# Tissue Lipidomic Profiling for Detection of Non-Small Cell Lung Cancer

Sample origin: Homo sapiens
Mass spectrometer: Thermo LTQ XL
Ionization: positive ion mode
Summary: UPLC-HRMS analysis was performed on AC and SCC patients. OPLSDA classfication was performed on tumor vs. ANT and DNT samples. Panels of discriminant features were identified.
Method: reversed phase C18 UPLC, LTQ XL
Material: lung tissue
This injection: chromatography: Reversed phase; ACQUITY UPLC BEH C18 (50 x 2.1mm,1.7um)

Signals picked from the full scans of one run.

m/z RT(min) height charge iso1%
738.6595 16.00 7.7e4 1 41
792.7065 16.02 5.0e4 - -
152.0995 16.02 3.3e4 - -
764.6761 16.03 1.8e5 1 38
406.3286 16.03 9.6e4 - -
866.7217 16.03 3.0e4 1 57
900.7392 16.05 2.4e4 1 52
874.7240 16.05 2.3e4 1 56
324.2168 16.08 5.3e4 - -
790.6910 16.09 1.0e5 1 44
1464.9885 16.09 8.3e4 1 100
989.6971 16.09 2.5e4 1 87
758.7001 16.09 1.9e4 1 43
110.7573 16.09 1.9e4 - -
994.7852 16.11 1.8e5 1 70
107.6430 16.11 1.5e5 - -
973.7242 16.11 1.0e5 1 64
107.7544 16.11 9.9e4 - -
678.6752 16.11 8.4e4 1 41
1010.8136 16.11 3.7e4 1 79
995.3305 16.14 1.8e5 1 73
994.3293 16.14 1.7e5 - -
1051.8387 16.16 2.3e4 1 55
922.7645 16.17 2.1e5 1 67
100.9738 16.17 1.4e5 - -
863.6917 16.17 9.1e4 1 76
101.0852 16.17 8.7e4 - -
892.7374 16.17 8.5e4 1 67
921.7427 16.17 7.2e4 - -
1156.3426 16.17 2.5e4 1 94
1001.8240 16.17 2.4e4 1 76
896.7118 16.19 1.6e5 1 57
901.6451 16.19 4.0e4 1 69
1027.8382 16.19 3.0e4 1 54
920.7627 16.19 2.9e4 - -
914.7214 16.20 3.8e4 1 51
949.7228 16.22 4.9e4 1 56
924.7418 16.22 2.8e4 1 57
986.8152 16.23 2.9e4 1 67
726.6598 16.23 2.3e4 - -
1495.9606 16.23 2.2e4 1 74
897.7584 16.23 1.8e4 - -
104.9762 16.25 1.3e5 - -
105.0876 16.25 7.8e4 - -
1020.7995 16.25 7.5e4 1 69
880.6820 16.25 3.4e4 1 68
880.7716 16.25 2.8e4 - -
165.7816 16.25 1.9e4 - -
102.0853 16.26 2.4e4 - -
1414.9722 16.26 2.3e4 1 94
816.7065 16.28 1.9e5 1 46
708.6854 16.28 2.5e4 - -
752.6751 16.29 9.8e4 1 49
1058.8336 16.29 7.6e4 1 69
107.8667 16.29 5.7e4 - -
680.6901 16.29 2.9e4 1 42
107.9782 16.29 2.7e4 - -
1467.8145 16.29 1.9e4 - -
1471.9595 16.31 2.1e5 1 79
842.7227 16.31 1.8e5 1 57
163.3379 16.31 4.1e4 - -
1032.8173 16.31 3.8e4 1 73
864.7646 16.31 1.8e4 1 62
778.6912 16.32 2.1e5 1 46
830.7220 16.32 7.9e4 1 43
197.1489 16.32 3.4e4 - -
694.6118 16.32 2.8e4 1 52
920.7317 16.32 2.3e4 - -
732.7213 16.32 2.1e4 - -
916.7944 16.32 2.1e4 1 76
1487.9279 16.32 1.9e4 1 84
804.7065 16.34 1.4e5 1 47
740.6750 16.34 1.2e5 1 46
102.4209 16.34 1.0e5 - -
1449.9791 16.34 9.7e4 1 83
724.6794 16.34 3.8e4 1 47
857.7414 16.34 3.3e4 - -
724.7162 16.34 2.9e4 1 59
1493.9366 16.34 2.5e4 1 99
890.7792 16.34 2.3e4 - -
698.6646 16.34 2.2e4 - -
692.6901 16.34 2.1e4 - -
1467.1554 16.34 2.0e4 1 80
1022.8153 16.35 1.2e5 1 67
1024.8307 16.35 9.3e4 - -
110.7574 16.35 5.9e4 - -
906.7528 16.35 2.7e4 1 58
199.0862 16.35 2.1e4 - -
110.8689 16.37 3.1e4 - -
165.8940 16.37 2.7e4 - -
1497.9757 16.37 2.6e4 1 93
936.7992 16.37 2.1e4 - -
776.7480 16.37 1.9e4 - -
722.7009 16.37 1.8e4 1 70
856.7375 16.38 5.9e4 - -
1068.3467 16.40 1.2e5 1 100
899.7068 16.40 2.6e4 1 70
932.7675 16.40 2.0e4 - -
892.7959 16.41 2.0e4 - -
1230.3667 16.43 2.1e4 1 106
